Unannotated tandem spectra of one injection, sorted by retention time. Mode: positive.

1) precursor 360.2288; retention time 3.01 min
[132.082,4]
[146.100,7]
[166.090,6]
[180.103,4]
[181.108,8]
[190.067,3]
[192.105,7]
[206.120,100]
[207.124,6]
[218.118,26]
[219.121,4]
[227.180,4]
[235.146,67]
[236.145,6]
[267.075,3]
[291.170,7]
[343.217,4]
[360.225,91]

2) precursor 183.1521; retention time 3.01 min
[85.069,9]
[97.973,6]
[101.956,5]
[113.969,12]
[114.946,5]
[119.007,7]
[127.976,5]
[131.981,6]
[141.952,6]
[149.056,15]
[156.141,100]
[157.151,6]
[158.976,10]
[159.972,25]
[160.973,10]
[164.089,10]
[176.982,5]
[183.155,37]

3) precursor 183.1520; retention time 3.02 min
[77.011,6]
[84.965,5]
[95.010,7]
[101.955,8]
[113.970,10]
[128.944,6]
[137.064,7]
[140.998,5]
[141.060,6]
[141.963,6]
[156.140,100]
[157.146,18]
[159.969,24]
[160.977,9]
[164.984,6]
[170.005,11]
[176.983,6]
[183.153,49]

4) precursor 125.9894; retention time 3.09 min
[84.965,100]
[108.052,8]
[114.943,9]
[120.985,6]
[124.029,6]

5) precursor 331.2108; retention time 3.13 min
[149.060,14]
[160.140,8]
[164.087,7]
[164.986,7]
[190.101,7]
[206.126,10]
[209.072,8]
[214.137,7]
[225.079,7]
[237.217,9]
[239.164,10]
[265.104,8]
[284.086,8]
[288.956,9]
[289.097,11]
[321.655,11]
[329.192,12]
[331.211,100]

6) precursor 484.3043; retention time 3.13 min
[99.084,11]
[143.087,10]
[144.068,10]
[156.081,16]
[173.095,9]
[180.101,14]
[219.072,8]
[224.943,8]
[237.046,8]
[254.206,9]
[266.133,8]
[267.938,7]
[299.000,9]
[362.024,14]
[385.126,10]
[427.310,8]
[430.658,7]
[484.301,100]

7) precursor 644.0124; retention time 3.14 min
[160.037,7]
[316.130,7]
[357.155,7]
[359.962,7]
[374.671,7]
[439.015,8]
[456.986,7]
[461.196,7]
[472.722,7]
[479.966,7]
[573.337,7]
[582.021,7]
[592.003,7]
[594.848,8]
[602.026,10]
[631.522,7]
[641.005,18]
[644.012,100]

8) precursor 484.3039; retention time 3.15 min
[86.098,8]
[115.085,13]
[124.992,10]
[156.081,20]
[164.072,8]
[189.046,15]
[206.118,8]
[220.979,10]
[314.208,9]
[353.088,10]
[355.368,8]
[371.040,10]
[386.692,11]
[438.294,26]
[446.976,8]
[464.890,17]
[466.276,11]
[484.301,100]

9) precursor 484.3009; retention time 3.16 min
[127.071,10]
[136.967,7]
[142.127,7]
[156.073,11]
[284.248,8]
[287.207,10]
[335.245,7]
[340.238,10]
[359.165,11]
[395.294,9]
[427.146,8]
[439.879,8]
[445.941,12]
[464.897,8]
[468.213,8]
[479.029,9]
[482.694,8]
[484.301,100]

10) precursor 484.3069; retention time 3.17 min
[125.092,6]
[155.109,7]
[156.983,7]
[217.127,6]
[275.090,7]
[302.125,6]
[331.215,8]
[339.178,7]
[359.252,8]
[388.873,6]
[405.291,7]
[419.062,7]
[420.924,7]
[429.524,8]
[439.309,8]
[455.705,6]
[458.230,8]
[484.302,100]

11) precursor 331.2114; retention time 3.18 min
[110.114,9]
[149.065,8]
[167.045,9]
[200.134,7]
[254.128,7]
[262.935,11]
[273.206,11]
[290.966,12]
[297.102,13]
[303.179,9]
[305.964,11]
[306.081,7]
[306.940,11]
[318.948,7]
[319.103,8]
[329.091,7]
[329.187,15]
[331.208,100]

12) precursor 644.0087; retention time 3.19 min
[137.083,3]
[150.074,3]
[248.156,3]
[395.939,3]
[462.742,4]
[535.021,3]
[549.328,4]
[558.146,4]
[563.385,4]
[565.264,3]
[568.533,3]
[588.944,5]
[598.979,3]
[640.918,4]
[641.008,10]
[641.354,4]
[641.513,9]
[644.012,100]

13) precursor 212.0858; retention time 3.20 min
[84.965,8]
[121.071,7]
[125.991,4]
[131.054,3]
[134.096,4]
[147.067,3]
[148.082,4]
[149.061,6]
[166.955,3]
[184.994,5]
[187.009,8]
[187.078,3]
[189.076,6]
[201.093,3]
[202.129,3]
[205.019,5]
[206.020,4]
[212.086,100]

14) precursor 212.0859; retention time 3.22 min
[107.055,6]
[111.124,6]
[117.007,6]
[120.986,7]
[121.066,5]
[127.010,9]
[133.065,5]
[147.006,5]
[148.076,10]
[149.048,6]
[154.071,5]
[155.978,9]
[169.058,7]
[177.076,6]
[185.037,7]
[189.075,13]
[201.006,5]
[212.085,100]

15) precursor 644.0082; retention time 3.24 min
[165.103,6]
[189.131,5]
[340.101,5]
[389.275,5]
[398.678,4]
[433.170,5]
[487.684,5]
[537.828,5]
[554.455,4]
[566.388,5]
[577.279,4]
[581.720,5]
[602.019,9]
[640.673,6]
[640.997,14]
[641.250,4]
[642.037,5]
[644.014,100]

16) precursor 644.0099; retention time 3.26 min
[177.120,8]
[341.064,8]
[379.821,7]
[387.150,7]
[408.477,7]
[441.527,12]
[461.991,10]
[516.248,9]
[517.972,8]
[536.391,7]
[545.418,8]
[546.100,7]
[574.160,12]
[602.007,11]
[640.853,7]
[640.979,13]
[641.021,7]
[644.011,100]

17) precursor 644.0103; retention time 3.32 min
[200.939,3]
[215.137,4]
[337.207,4]
[399.053,3]
[433.332,4]
[455.698,3]
[503.878,3]
[560.302,4]
[580.940,4]
[588.022,4]
[602.016,4]
[613.591,3]
[618.228,3]
[632.838,3]
[640.998,12]
[641.318,6]
[641.507,7]
[644.009,100]

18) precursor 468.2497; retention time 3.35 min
[110.075,12]
[121.087,20]
[130.069,12]
[156.084,20]
[165.103,11]
[225.109,12]
[225.137,16]
[270.138,18]
[271.139,20]
[285.163,17]
[286.168,12]
[343.172,22]
[344.172,100]
[345.173,24]
[447.413,13]
[466.182,11]
[466.278,18]
[468.250,87]

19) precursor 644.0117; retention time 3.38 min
[192.066,9]
[229.032,8]
[260.959,6]
[351.201,7]
[399.963,8]
[403.384,7]
[447.277,6]
[451.964,6]
[455.091,7]
[494.694,7]
[561.034,9]
[583.806,6]
[590.991,7]
[602.021,6]
[636.676,6]
[641.003,16]
[641.524,6]
[644.011,100]

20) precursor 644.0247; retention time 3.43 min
[169.133,55]
[228.931,42]
[248.985,67]
[277.931,39]
[299.126,45]
[323.798,43]
[368.870,49]
[375.081,41]
[449.091,41]
[473.938,41]
[489.935,46]
[502.003,45]
[506.653,64]
[590.330,49]
[602.033,52]
[605.543,55]
[640.997,78]
[641.509,100]

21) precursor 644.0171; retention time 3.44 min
[84.087,8]
[168.139,8]
[309.862,8]
[341.242,10]
[357.009,8]
[461.658,9]
[472.655,8]
[482.148,8]
[502.022,8]
[555.280,10]
[556.216,8]
[562.017,8]
[581.985,8]
[602.016,10]
[618.419,8]
[624.962,10]
[641.016,10]
[644.017,100]

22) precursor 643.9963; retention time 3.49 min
[188.107,54]
[302.158,52]
[315.152,64]
[339.033,55]
[395.091,55]
[409.157,70]
[414.681,59]
[418.176,63]
[452.904,61]
[477.136,59]
[540.606,59]
[553.276,50]
[565.560,63]
[602.025,82]
[607.324,54]
[611.141,59]
[640.708,68]
[641.510,100]

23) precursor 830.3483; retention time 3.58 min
[180.105,100]
[181.107,16]
[303.169,53]
[305.182,8]
[394.709,9]
[403.089,26]
[427.185,9]
[440.164,9]
[506.846,9]
[528.184,14]
[536.646,9]
[540.960,9]
[552.949,9]
[652.215,9]
[665.886,9]
[701.239,8]
[759.114,8]
[830.352,24]

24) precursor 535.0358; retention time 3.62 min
[183.956,14]
[188.079,20]
[201.965,16]
[233.001,8]
[293.965,6]
[301.981,7]
[302.990,55]
[303.995,6]
[311.977,5]
[347.971,8]
[348.975,30]
[349.978,8]
[429.229,5]
[465.252,8]
[483.262,8]
[511.251,5]
[533.047,13]
[535.035,100]

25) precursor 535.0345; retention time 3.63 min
[183.955,18]
[188.075,21]
[189.069,5]
[201.964,11]
[293.960,6]
[300.995,5]
[301.982,4]
[302.990,33]
[303.998,7]
[320.995,8]
[343.166,6]
[347.964,8]
[348.976,32]
[349.984,4]
[483.270,6]
[532.375,5]
[533.040,9]
[535.036,100]

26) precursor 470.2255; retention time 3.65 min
[146.062,13]
[156.080,22]
[224.049,12]
[225.161,10]
[267.116,15]
[284.135,14]
[345.104,10]
[345.146,100]
[346.149,16]
[347.158,10]
[356.701,11]
[357.218,10]
[392.002,10]
[406.011,9]
[421.993,10]
[426.140,11]
[468.187,10]
[468.307,98]

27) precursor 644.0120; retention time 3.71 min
[86.103,6]
[175.093,6]
[223.042,6]
[225.112,6]
[314.877,5]
[329.202,5]
[332.149,6]
[352.056,6]
[357.148,6]
[379.676,5]
[473.453,5]
[476.688,6]
[506.056,6]
[525.141,8]
[640.352,11]
[641.003,11]
[641.513,13]
[644.008,100]

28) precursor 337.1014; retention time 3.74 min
[121.035,7]
[123.139,9]
[124.076,9]
[169.102,12]
[181.087,7]
[203.141,7]
[231.973,8]
[244.976,10]
[245.042,9]
[251.065,7]
[264.000,8]
[286.066,7]
[303.239,7]
[324.145,34]
[327.071,15]
[329.114,10]
[331.214,21]
[337.106,100]

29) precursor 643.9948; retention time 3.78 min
[98.973,68]
[209.110,66]
[248.154,85]
[317.077,63]
[329.147,63]
[385.091,80]
[393.149,93]
[396.001,100]
[414.234,73]
[432.258,73]
[451.028,83]
[454.841,78]
[492.675,76]
[569.876,85]
[602.033,73]
[635.559,83]
[640.568,76]
[640.982,98]

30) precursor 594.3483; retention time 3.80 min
[89.063,4]
[211.122,3]
[224.134,2]
[254.143,2]
[269.131,2]
[343.096,3]
[343.166,100]
[344.169,23]
[345.172,4]
[466.240,5]
[467.242,6]
[591.317,55]
[592.269,2]
[592.318,22]

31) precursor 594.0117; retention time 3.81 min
[89.065,3]
[133.088,4]
[155.103,4]
[164.072,4]
[210.115,3]
[211.126,3]
[225.139,3]
[265.139,3]
[270.136,3]
[283.147,3]
[299.177,2]
[343.166,100]
[344.168,30]
[466.234,5]
[467.241,7]
[591.319,53]
[592.263,4]
[592.321,19]

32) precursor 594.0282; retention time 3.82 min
[133.089,4]
[164.076,6]
[211.123,6]
[221.141,2]
[238.158,4]
[343.166,100]
[344.167,24]
[345.167,2]
[466.232,3]
[467.233,3]
[591.317,48]
[592.245,4]
[592.321,19]

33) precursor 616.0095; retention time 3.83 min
[89.065,36]
[133.088,58]
[204.974,32]
[229.925,39]
[243.944,65]
[245.941,76]
[246.920,56]
[267.942,67]
[274.934,51]
[287.948,52]
[288.927,38]
[289.944,58]
[331.961,36]
[349.960,37]
[439.026,31]
[540.010,39]
[614.316,36]
[616.007,100]

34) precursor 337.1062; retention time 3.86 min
[139.077,7]
[162.929,9]
[166.083,7]
[170.907,7]
[187.122,10]
[209.074,6]
[219.983,7]
[230.819,6]
[249.951,9]
[260.031,7]
[272.022,8]
[299.049,8]
[306.154,7]
[309.027,8]
[314.152,7]
[324.140,7]
[331.218,7]
[337.108,100]

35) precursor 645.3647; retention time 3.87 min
[89.062,37]
[146.096,39]
[164.119,38]
[197.115,37]
[226.084,43]
[229.155,47]
[279.096,39]
[321.185,42]
[337.226,49]
[346.188,48]
[350.769,47]
[460.114,40]
[471.542,37]
[477.094,56]
[527.370,38]
[622.054,43]
[643.354,52]
[645.363,100]

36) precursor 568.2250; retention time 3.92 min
[87.076,11]
[155.022,11]
[224.120,13]
[393.209,26]
[411.226,52]
[429.228,28]
[430.239,13]
[431.259,12]
[443.124,12]
[447.237,20]
[487.297,15]
[527.198,27]
[529.112,15]
[541.725,11]
[542.029,11]
[545.209,100]
[546.193,17]
[547.207,11]

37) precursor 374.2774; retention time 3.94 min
[107.090,7]
[119.083,6]
[159.120,10]
[161.134,10]
[177.160,6]
[198.142,7]
[245.151,10]
[247.163,6]
[259.178,8]
[261.182,7]
[316.920,6]
[337.253,9]
[350.695,7]
[355.265,100]
[356.273,22]
[357.273,14]
[367.023,6]
[374.273,19]

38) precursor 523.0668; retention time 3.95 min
[89.064,62]
[99.995,15]
[102.069,14]
[105.051,13]
[124.086,19]
[133.065,15]
[133.087,24]
[146.099,26]
[166.093,11]
[177.113,100]
[180.114,12]
[281.029,11]
[283.178,17]
[313.161,11]
[356.959,11]
[359.012,13]
[371.281,10]
[480.731,11]

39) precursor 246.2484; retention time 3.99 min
[85.036,44]
[102.097,51]
[106.093,51]
[140.994,46]
[161.988,54]
[169.094,46]
[169.106,66]
[202.190,100]
[212.961,51]
[219.030,59]
[222.910,56]
[227.187,68]
[229.237,44]
[234.149,39]

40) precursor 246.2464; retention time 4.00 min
[81.075,4]
[108.092,5]
[109.104,5]
[112.995,4]
[143.102,5]
[185.135,4]
[187.012,5]
[192.014,5]
[199.169,4]
[201.006,8]
[205.007,6]
[206.112,4]
[224.129,6]
[228.232,10]
[231.009,5]
[233.134,16]
[242.139,8]
[246.244,100]

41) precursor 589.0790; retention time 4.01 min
[89.065,6]
[133.087,18]
[177.112,5]
[331.966,5]
[343.167,100]
[344.169,26]
[345.162,8]
[346.196,5]
[395.228,8]
[406.220,5]
[413.235,8]
[438.207,6]
[466.223,8]
[467.235,10]
[529.217,7]
[586.064,5]
[587.317,6]
[589.087,9]

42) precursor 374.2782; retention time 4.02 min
[81.075,7]
[97.071,8]
[119.089,9]
[133.103,10]
[145.104,13]
[147.120,7]
[159.119,12]
[185.138,10]
[213.167,12]
[245.159,9]
[247.168,8]
[248.177,6]
[313.216,8]
[319.249,6]
[337.251,16]
[355.266,100]
[356.265,38]
[374.278,34]

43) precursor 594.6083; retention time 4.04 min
[89.063,7]
[144.082,6]
[177.083,8]
[232.138,6]
[269.135,9]
[283.155,11]
[343.162,100]
[344.168,35]
[373.279,6]
[413.253,7]
[466.242,11]
[467.236,7]
[511.207,13]
[529.209,11]
[556.655,6]
[591.317,54]
[592.251,6]
[592.324,34]

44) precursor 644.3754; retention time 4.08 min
[80.061,94]
[87.049,57]
[89.065,71]
[102.072,41]
[124.085,72]
[133.088,100]
[137.066,20]
[155.103,26]
[164.110,33]
[177.114,94]
[230.151,21]
[301.113,21]
[309.180,20]
[547.330,20]
[559.234,24]
[592.507,24]
[638.373,22]
[642.606,40]

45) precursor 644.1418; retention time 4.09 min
[89.067,100]
[102.072,47]
[133.091,82]
[142.093,23]
[168.113,40]
[177.109,28]
[180.101,18]
[199.126,46]
[221.135,32]
[232.135,23]
[254.153,24]
[313.969,22]
[327.209,19]
[534.277,18]
[603.030,21]
[622.029,26]
[641.034,22]
[644.136,26]

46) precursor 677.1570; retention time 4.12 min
[87.052,15]
[89.065,86]
[124.085,57]
[131.075,10]
[133.089,100]
[146.097,40]
[155.097,10]
[164.110,15]
[167.104,15]
[168.117,13]
[177.114,66]
[184.082,16]
[199.134,11]
[221.141,37]
[243.154,19]
[265.168,20]
[653.046,11]
[661.392,11]

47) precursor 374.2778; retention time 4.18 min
[131.088,10]
[133.105,9]
[145.106,13]
[147.122,10]
[159.122,16]
[161.134,11]
[171.123,6]
[173.134,6]
[195.140,10]
[199.150,7]
[207.142,6]
[247.172,11]
[337.252,12]
[338.253,10]
[355.266,100]
[356.268,36]
[357.270,8]
[374.277,28]

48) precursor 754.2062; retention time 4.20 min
[86.101,18]
[89.065,42]
[102.072,17]
[124.085,21]
[133.089,100]
[146.099,28]
[155.101,19]
[168.110,20]
[177.112,43]
[190.124,18]
[199.130,21]
[212.143,20]
[221.139,29]
[243.153,28]
[265.165,24]
[285.189,21]
[397.247,15]
[752.667,22]

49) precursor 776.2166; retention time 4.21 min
[87.049,35]
[89.064,100]
[102.072,15]
[117.094,16]
[124.082,12]
[133.090,63]
[134.096,13]
[146.095,23]
[155.101,17]
[168.109,19]
[177.114,46]
[199.132,26]
[221.143,49]
[243.153,37]
[298.175,16]
[309.199,12]
[483.776,11]
[681.383,14]

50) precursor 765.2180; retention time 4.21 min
[80.060,11]
[87.049,12]
[89.064,100]
[102.074,29]
[113.064,14]
[124.082,17]
[133.088,56]
[146.101,14]
[148.138,13]
[155.105,13]
[177.115,51]
[210.121,19]
[212.137,16]
[221.137,28]
[243.148,16]
[265.168,18]
[353.210,15]
[435.749,14]

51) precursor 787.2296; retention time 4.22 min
[80.064,14]
[87.051,12]
[89.065,88]
[117.095,19]
[124.085,17]
[133.090,100]
[146.097,16]
[168.109,31]
[177.113,63]
[199.132,17]
[212.136,13]
[221.141,31]
[223.132,17]
[239.153,11]
[243.157,33]
[257.817,13]
[265.163,13]
[309.191,12]

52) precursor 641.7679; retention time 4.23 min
[80.060,16]
[87.049,22]
[89.065,92]
[102.073,36]
[117.095,11]
[124.085,32]
[133.090,100]
[144.080,11]
[146.098,24]
[155.102,20]
[168.108,17]
[175.099,8]
[177.115,72]
[199.129,23]
[221.138,31]
[232.133,8]
[243.150,10]
[265.163,10]

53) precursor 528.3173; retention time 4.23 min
[80.061,40]
[87.049,21]
[89.064,100]
[102.073,23]
[111.076,12]
[124.085,36]
[133.090,91]
[144.079,10]
[146.096,35]
[155.102,24]
[166.093,9]
[168.109,9]
[177.115,61]
[190.126,17]
[199.126,13]
[221.139,16]
[276.156,7]
[283.173,8]

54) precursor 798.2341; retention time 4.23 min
[87.049,15]
[89.065,41]
[102.073,31]
[117.093,16]
[124.087,24]
[133.090,100]
[134.089,14]
[146.091,19]
[146.951,13]
[175.098,17]
[177.117,75]
[199.131,32]
[212.139,17]
[221.138,34]
[243.152,13]
[265.165,53]
[396.973,15]
[407.790,15]

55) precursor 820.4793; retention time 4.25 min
[80.058,14]
[87.048,21]
[89.063,43]
[91.081,16]
[102.074,25]
[124.084,24]
[133.089,100]
[155.099,14]
[177.117,49]
[190.122,37]
[199.131,29]
[207.783,14]
[221.143,45]
[243.154,29]
[254.145,16]
[265.165,15]
[692.659,15]
[820.475,18]

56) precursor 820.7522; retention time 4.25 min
[87.048,31]
[89.065,48]
[117.096,26]
[124.085,23]
[131.070,24]
[133.090,95]
[155.105,32]
[161.114,17]
[168.110,19]
[177.114,100]
[178.125,23]
[190.128,16]
[199.127,44]
[221.141,38]
[243.156,29]
[265.174,40]
[279.845,18]
[817.433,16]

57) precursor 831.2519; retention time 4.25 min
[87.048,18]
[89.064,63]
[102.073,22]
[117.095,20]
[131.072,14]
[133.091,76]
[134.091,16]
[144.082,14]
[168.107,22]
[177.114,100]
[199.127,16]
[210.119,15]
[221.142,40]
[232.127,15]
[243.157,18]
[247.152,14]
[265.163,17]
[680.416,14]

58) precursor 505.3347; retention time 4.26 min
[89.064,17]
[121.066,11]
[124.083,12]
[166.102,11]
[195.079,7]
[203.063,7]
[222.146,7]
[343.843,8]
[375.010,7]
[403.095,6]
[443.164,10]
[471.747,9]
[481.246,6]
[489.545,7]
[499.700,7]
[502.979,7]
[503.322,6]
[505.333,100]

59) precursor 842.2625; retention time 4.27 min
[89.065,65]
[102.076,15]
[117.095,19]
[124.084,19]
[133.090,100]
[146.099,36]
[155.100,26]
[164.107,18]
[177.113,58]
[199.128,44]
[221.139,37]
[243.150,25]
[265.163,26]
[287.182,19]
[309.199,16]
[573.341,16]
[725.102,16]
[840.729,27]

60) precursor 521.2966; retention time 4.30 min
[80.060,19]
[87.049,11]
[89.065,100]
[102.073,28]
[124.089,22]
[133.089,77]
[144.082,12]
[146.099,16]
[155.104,21]
[177.115,26]
[181.040,11]
[188.106,15]
[196.089,11]
[199.129,18]
[221.136,13]
[243.117,10]
[375.206,10]
[437.238,10]

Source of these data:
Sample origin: Homo sapiens
Acquired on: impact
Clinical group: healthy
Method: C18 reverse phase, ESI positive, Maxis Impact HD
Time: day 24
Extract: ethanol-water (9:1)
Material: feces
Data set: Malawi Legume Study
